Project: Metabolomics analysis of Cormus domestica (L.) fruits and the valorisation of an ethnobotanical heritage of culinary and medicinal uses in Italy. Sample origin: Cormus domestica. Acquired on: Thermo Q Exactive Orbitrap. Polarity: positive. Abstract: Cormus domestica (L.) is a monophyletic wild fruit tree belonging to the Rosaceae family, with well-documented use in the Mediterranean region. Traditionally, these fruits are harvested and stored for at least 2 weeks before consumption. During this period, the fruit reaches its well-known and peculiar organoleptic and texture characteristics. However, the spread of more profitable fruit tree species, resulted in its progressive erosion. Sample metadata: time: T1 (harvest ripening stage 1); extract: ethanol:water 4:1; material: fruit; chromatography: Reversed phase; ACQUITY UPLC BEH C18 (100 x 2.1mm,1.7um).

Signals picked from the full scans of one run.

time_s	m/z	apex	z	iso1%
93	231.0837	1.1e7	-	-
94	122.0962	7.4e7	1	9
95	127.0388	3.3e7	-	-
98	85.0283	2.2e7	-	-
99	127.0388	3.2e7	-	-
99	145.0494	2.3e7	-	-
108	145.0494	2.0e7	-	-
110	127.0388	2.8e7	-	-
110	85.0284	1.8e7	-	-
115	85.0284	1.8e7	-	-
118	166.0861	2.3e7	-	-
129	127.0388	2.3e7	-	-
132	127.0388	2.4e7	-	-
136	85.0283	1.5e7	-	-
146	145.0494	1.9e7	-	-
149	163.0600	2.0e7	-	-
150	117.0545	1.7e7	-	-
150	185.0419	8.0e7	1	6
163	163.0388	3.4e7	-	-
166	163.0388	6.5e7	-	-
169	163.0387	3.2e8	-	-
169	152.1068	1.1e7	1	9
169	353.0864	1.6e7	-	-
171	372.1286	1.1e7	1	18
174	163.0387	3.6e8	-	-
176	163.0387	5.0e8	1	9
176	355.1022	4.1e8	1	17
176	195.0651	4.9e7	1	11
176	181.0493	2.5e7	1	9
176	400.1598	1.8e7	1	20
176	731.1788	1.6e7	1	36
176	135.0438	1.5e7	1	8
176	377.0842	5.8e7	1	18
187	181.0834	1.5e7	1	9
190	169.0858	1.7e7	1	10
190	209.0783	2.0e7	1	9
194	205.0970	9.9e7	1	12
194	188.0705	5.1e7	1	12
195	203.0525	2.9e7	1	7
199	197.0783	1.4e7	1	9
200	127.1116	1.5e7	1	9
200	185.1147	3.2e7	1	8
200	155.1541	1.2e7	1	10
200	145.1222	1.0e7	-	-
205	114.0913	2.5e7	1	6
209	147.0439	2.9e7	-	-
210	147.0439	3.8e7	1	10
210	339.1075	2.6e7	1	16
210	361.0892	1.7e7	1	18
214	116.9858	1.0e7	-	-
214	163.0388	1.1e7	1	10
216	209.0784	2.7e7	1	10
216	169.0858	1.8e7	1	9
216	232.1542	1.1e7	1	12
221	169.0494	3.2e7	1	9
222	130.1589	2.5e7	-	-
222	353.0841	1.1e7	-	-
223	116.9858	1.1e7	-	-
225	130.1589	5.8e7	1	8
226	355.1022	1.6e7	1	18
229	167.0703	1.5e7	1	10
229	116.9858	1.1e7	-	-
231	116.9858	1.2e7	-	-
232	197.0784	3.6e7	1	8
233	177.0544	1.6e7	1	11
233	369.1177	1.1e7	1	20
235	116.9858	1.2e7	-	-
236	138.0912	2.8e7	1	9
236	267.1202	1.3e7	1	14
236	163.0388	6.2e7	-	-
236	130.1589	2.6e7	-	-
238	163.0388	8.2e7	1	9
238	355.1024	6.0e7	1	17
238	377.0842	3.1e7	1	17
238	195.0651	1.1e7	1	11
239	349.0893	1.7e7	1	15
239	344.1338	1.1e7	1	17
240	185.0807	1.2e7	1	9
241	480.1474	1.8e7	1	23
242	267.1202	1.3e7	1	12
242	116.9858	1.2e7	-	-
244	116.9858	1.3e7	-	-
246	116.9858	1.2e7	-	-
248	169.0858	1.8e7	1	10
250	191.0677	2.3e7	1	10
251	116.9858	1.2e7	-	-
251	389.1779	1.7e7	1	18
251	267.1202	1.8e7	1	12
252	111.0803	1.8e7	1	8
252	153.0908	1.0e7	1	9
253	193.0835	3.7e7	1	10
254	211.0939	1.6e7	1	9
254	116.9858	1.3e7	-	-
255	291.0862	4.3e7	1	15
255	227.1251	1.7e7	1	10
257	116.9858	1.3e7	-	-
259	289.0706	2.0e7	1	17
259	193.0834	2.8e7	1	10
259	116.9858	1.3e7	-	-
259	111.0803	1.0e7	1	8
262	153.0545	2.0e7	1	9
262	295.1151	1.3e7	1	15
262	169.0494	1.5e7	1	9
263	441.1730	3.4e7	1	22
263	257.1381	1.1e7	1	14
264	267.1202	2.5e7	1	13
268	425.1415	2.1e7	1	20
268	420.1860	1.1e7	1	19
271	116.9858	1.4e7	-	-
274	271.1151	2.3e7	1	12
275	283.1151	1.6e7	1	13
275	116.9858	1.5e7	-	-
279	227.1251	1.4e7	1	10
279	409.1830	1.2e7	1	21
279	207.1379	2.1e7	1	13
280	271.1152	2.8e7	1	11
281	283.1151	1.2e7	1	13
284	116.9858	1.6e7	-	-
286	116.9858	1.6e7	-	-
288	116.9858	1.6e7	-	-
289	283.1151	1.3e7	1	13
289	169.0857	1.3e7	1	10
291	116.9858	1.6e7	-	-
293	251.1253	1.8e7	1	13
297	116.9858	1.8e7	-	-
297	237.1573	4.1e7	1	12
298	215.1754	3.3e7	1	11
299	271.1152	2.4e7	1	12
300	405.1728	1.3e7	1	18
302	291.0975	6.5e7	1	15
302	313.0794	3.0e7	1	16
306	439.1573	3.9e7	1	22
306	434.2017	1.7e7	1	21
306	241.0681	5.7e7	1	10
306	159.0650	2.8e7	1	8
306	236.1127	1.9e7	1	9
307	116.9858	1.7e7	-	-
308	249.1120	1.1e7	1	15
310	271.1151	2.1e7	1	12
311	116.9858	1.8e7	-	-
313	369.1518	1.6e7	1	18
315	329.1570	2.8e7	1	15
315	109.1011	1.0e7	1	9
316	116.9858	1.8e7	-	-
316	267.1201	1.1e7	1	13
319	116.9858	1.9e7	-	-
321	475.3256	9.3e7	1	26
321	453.3434	3.3e7	1	26
322	237.1095	1.1e7	1	11
325	116.9858	1.9e7	-	-
328	251.1252	1.3e7	1	12
329	465.1027	2.8e7	1	24
329	487.0844	2.6e7	1	24
330	487.2145	1.0e7	1	24
331	237.1096	1.7e7	1	12
333	611.1603	1.6e7	1	31
333	633.1421	1.0e7	1	29
335	355.1725	1.7e7	1	16
335	116.9858	1.9e7	-	-
337	116.9858	2.0e7	-	-
338	167.1040	3.4e7	-	-
338	209.1145	1.2e7	1	11
339	167.1040	7.9e7	1	9
340	329.1568	1.8e7	1	16
340	109.1011	5.3e7	1	9
340	127.1116	1.3e7	1	8
343	116.9858	2.1e7	-	-
345	350.2413	2.1e7	1	17
346	295.1515	1.3e7	1	14
346	195.0991	2.0e7	1	9
346	239.1252	1.9e7	1	12
347	349.2646	1.4e7	2	44
347	241.1044	1.3e7	1	12
352	185.1147	4.1e7	1	8
354	588.4100	1.5e8	1	32
354	566.4278	7.1e7	1	34
354	283.7175	4.6e7	2	33
357	123.1166	1.1e7	1	10
357	223.1302	1.3e7	1	11
359	116.9858	2.1e7	-	-
362	501.0998	1.1e7	1	25
362	116.9858	2.3e7	-	-
364	405.8065	1.7e7	2	48
365	331.1726	7.5e7	1	15
365	111.1167	1.0e7	1	9
365	123.0803	3.9e7	1	9
366	237.1096	4.3e7	1	12
366	215.1276	1.8e7	1	12
367	419.1885	3.2e7	1	19
367	414.2329	1.5e7	1	18
371	116.9857	2.3e7	-	-
372	235.1302	1.3e7	1	11
374	116.9858	2.4e7	-	-
376	355.1725	2.1e7	1	18
378	462.3483	1.2e7	2	59
379	359.2323	3.0e7	2	39
379	340.2594	1.1e9	2	40
379	701.4940	2.2e8	1	41
379	679.5119	2.0e8	1	41
379	351.2505	1.3e8	2	39
379	371.2156	1.0e7	2	46
379	362.2409	2.5e7	1	11
384	116.9857	2.4e7	-	-
388	123.0803	1.1e7	1	9
389	417.1728	1.8e7	1	18
395	231.0900	1.3e7	1	11
395	169.1197	2.8e8	1	9
395	111.1167	9.6e7	1	9
395	129.1272	6.1e7	1	8
395	377.2207	1.1e7	1	18
397	396.8014	1.2e9	2	48
397	407.7925	1.5e8	2	48
397	814.5773	1.4e8	1	50
397	792.5952	1.1e8	1	48
397	415.7743	3.4e7	2	51
397	418.7828	3.2e7	2	48
397	427.7578	1.2e7	2	50
397	441.1726	1.3e7	1	21
397	436.2171	1.1e7	1	26
398	153.1271	1.4e7	1	11
401	116.9857	2.5e7	-	-
406	116.9857	2.6e7	-	-
407	207.1353	1.1e7	1	12
408	116.9857	2.8e7	-	-
411	453.3435	4.5e8	2	55
411	464.3345	8.5e7	2	57
411	927.6608	6.7e7	1	54
411	475.3251	4.4e7	2	54
411	472.3164	2.1e7	2	56
411	905.6786	1.9e7	1	54
414	116.9857	2.7e7	-	-
416	116.9857	2.8e7	-	-
422	531.8672	2.6e7	2	63
422	509.8855	5.1e7	2	62
422	520.8762	1.7e7	2	59
423	205.1434	6.0e7	1	11
423	222.1698	1.6e7	1	10
423	250.2010	1.1e7	1	14
423	87.0440	2.5e7	1	4
423	227.1251	2.7e8	1	11
423	318.2789	1.8e7	1	24
424	116.9858	2.9e7	-	-
434	116.9858	3.1e7	-	-
435	225.1094	1.2e7	1	11
435	318.2789	1.1e7	1	23
437	116.9857	3.0e7	-	-
439	116.9857	3.0e7	-	-
444	318.2789	1.4e7	1	23
445	116.9857	3.1e7	-	-
447	213.1459	4.6e7	1	11
448	116.9857	3.1e7	-	-
453	116.9857	3.1e7	-	-
454	245.0783	5.4e7	1	13
455	177.0544	2.0e7	1	11
455	149.0231	1.6e7	1	9
455	223.0963	1.4e7	1	12
458	203.0524	3.0e7	-	-
458	318.2789	1.6e7	1	23
460	320.2945	1.0e7	1	21
462	237.1458	1.5e7	1	12
463	158.1537	4.2e7	1	9
463	180.1356	1.6e7	1	11
464	116.9857	3.3e7	-	-
467	116.9857	3.6e7	-	-
469	116.9857	3.4e7	-	-
471	320.2945	1.3e7	1	22
474	318.2790	1.7e7	1	23
475	116.9858	3.3e7	-	-
478	116.9857	3.5e7	-	-
480	320.2945	1.5e7	1	24
483	172.1693	1.3e7	1	9
486	183.0803	8.2e7	1	13
494	318.2790	2.5e7	1	23
494	116.9857	3.6e7	-	-
495	116.9857	3.8e7	-	-
497	116.9857	3.8e7	-	-
499	320.2946	1.9e7	1	22
504	249.1824	3.7e7	1	15
504	227.2003	2.0e7	1	15
505	116.9857	3.9e7	-	-
509	320.2946	2.2e7	1	22
510	116.9857	4.0e7	-	-
511	437.1929	1.2e7	1	27
512	116.9857	4.0e7	-	-
520	239.1615	5.0e7	1	12
520	116.9857	4.2e7	-	-
525	214.2527	5.9e7	1	14
526	437.1933	1.9e8	1	26
526	415.2114	7.9e7	1	27
526	432.2379	6.0e7	1	26
526	149.0959	4.2e7	1	11
526	851.3965	2.1e7	1	51
526	453.1667	1.8e7	1	28
526	474.2843	1.4e7	1	26
526	460.2686	1.0e7	1	28
528	116.9857	4.5e7	-	-
529	200.2370	4.2e7	1	14
532	116.9857	4.5e7	-	-
532	230.2475	4.2e8	1	15
532	459.4877	1.9e7	1	30
534	320.2945	2.6e7	1	24
537	116.9857	4.4e7	-	-
540	437.1932	3.7e7	1	26
541	346.3100	1.1e7	1	24
542	116.9857	4.5e7	-	-
543	116.9857	4.7e7	-	-
545	91.0542	1.4e7	1	11
545	304.2995	2.4e9	1	22
545	320.2943	1.5e7	1	23
546	511.3388	2.9e7	1	31
546	489.3568	1.1e7	1	31
549	235.1690	2.5e7	1	16
555	345.2033	1.8e7	1	20
555	323.2213	1.3e7	1	21
557	335.2190	2.2e7	1	19
559	116.9857	4.9e7	-	-
560	116.9857	4.7e7	-	-
561	365.1356	1.7e7	1	21
562	509.3232	1.2e7	1	31
563	249.1847	1.7e7	1	17
563	289.1772	1.6e7	1	18
566	242.2839	2.4e7	1	17
567	301.1408	1.6e8	1	17
567	279.1590	6.7e7	1	18
567	149.0231	2.8e7	1	9
567	291.2292	2.6e7	1	18
567	269.2471	1.4e7	1	17
568	345.2032	1.6e7	1	20
569	316.2843	1.3e7	1	20
569	289.1536	1.8e7	1	13
569	228.2683	1.7e7	1	16
569	267.1716	1.4e7	1	13
570	348.3256	1.1e7	1	25
570	258.2789	3.4e8	1	17
570	515.5503	1.1e7	1	34
571	301.1407	2.6e8	1	17
571	279.1590	1.0e8	1	16
571	149.0231	5.5e7	1	8
571	205.0856	2.0e7	1	12
571	579.2920	1.5e7	1	34
571	163.0386	1.5e7	1	9
571	181.0492	1.3e7	1	9
572	273.1821	1.2e7	1	18
573	316.2843	3.4e7	1	20
573	116.9857	5.4e7	-	-
576	383.2036	2.4e7	1	20
576	295.1666	1.1e7	1	20
577	332.3308	9.3e8	1	25
583	116.9857	5.1e7	-	-
585	318.3001	3.4e7	1	19
585	295.1879	5.3e7	1	15
585	273.2058	2.5e7	1	16
586	326.3780	6.0e7	1	23
586	317.2085	2.5e7	1	18
586	295.2265	2.0e7	1	19
589	309.2034	4.8e7	1	17
589	226.2163	3.5e7	1	15
589	248.1983	3.3e7	1	14
590	295.1878	2.1e7	1	17
590	317.2085	5.1e7	1	20
590	295.2266	3.5e7	1	20
591	319.2242	1.1e8	1	19
591	284.3311	9.8e7	1	20
591	279.2318	8.8e7	1	19
593	425.2143	2.0e8	1	22
593	403.2324	5.3e7	1	23
594	361.2348	1.2e8	1	22
594	356.2791	1.8e7	1	21
595	405.2609	3.2e8	1	23
595	400.3054	4.4e7	1	26
596	383.2787	2.5e7	1	23
596	449.2872	3.8e8	1	26
596	444.3316	8.8e7	1	27
596	286.3101	2.0e7	1	19
596	488.3577	1.1e8	1	30
596	427.3049	3.4e7	1	28
597	493.3134	4.4e8	1	28
597	537.3397	4.0e8	1	33
597	532.3839	1.5e8	1	30
597	471.3310	4.6e7	1	27
597	282.2788	1.7e7	1	22
597	277.1556	1.1e7	2	30
597	581.3659	3.4e8	1	34
597	515.3572	5.6e7	1	32
597	299.1688	1.1e7	2	36
598	625.3919	2.3e8	1	36
598	576.4101	1.8e8	1	33
598	620.4362	1.5e8	1	35
598	559.3833	5.3e7	1	33
598	329.2082	2.1e7	1	23
598	664.4622	1.1e8	1	38
598	603.4094	4.4e7	1	38
598	647.4355	3.3e7	1	39
598	669.4178	1.8e8	1	37
598	691.4619	2.3e7	1	39
598	368.2164	1.5e7	2	38
599	713.4440	1.2e8	1	40
599	708.4884	6.8e7	1	40
599	735.4880	1.4e7	1	42
599	757.4700	7.2e7	1	43
